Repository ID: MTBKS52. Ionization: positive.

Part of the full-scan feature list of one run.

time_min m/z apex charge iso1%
15.60 646.607 5.4e1 - -
15.60 689.670 2.7e1 - -
15.60 716.673 2.4e1 - -
15.60 571.584 1.9e1 - -
15.60 472.483 1.9e1 - -
15.60 440.425 1.3e1 - -
15.61 587.514 2.9e1 - -
15.61 665.651 2.7e1 - -
15.61 241.882 1.0e1 - -
15.62 539.520 4.5e1 - -
15.62 637.640 3.9e1 - -
15.62 719.696 1.5e1 - -
15.63 182.957 5.7e1 - -
15.63 506.467 4.1e1 - -
15.63 115.964 3.5e1 - -
15.63 500.509 2.5e1 - -
15.64 586.523 5.5e1 - -
15.64 642.585 5.0e1 - -
15.64 676.659 4.4e1 - -
15.64 670.615 3.4e1 - -
15.64 651.646 3.3e1 - -
15.64 143.066 3.1e1 - -
15.64 692.680 3.0e1 - -
15.64 645.606 2.8e1 - -
15.64 383.264 2.5e1 - -
15.64 675.646 2.3e1 - -
15.64 507.249 1.5e1 - -
15.64 557.566 1.3e1 - -
15.64 362.916 9.1e0 - -
15.64 600.533 5.4e1 - -
15.64 653.555 1.0e1 - -
15.65 482.460 4.3e1 - -
15.65 516.426 1.9e1 - -
15.66 546.493 5.5e1 - -
15.66 494.465 4.6e1 - -
15.66 663.649 4.1e1 - -
15.66 732.716 3.1e1 - -
15.66 158.964 2.9e1 - -
15.66 478.435 1.8e1 - -
15.66 708.611 1.1e1 - -
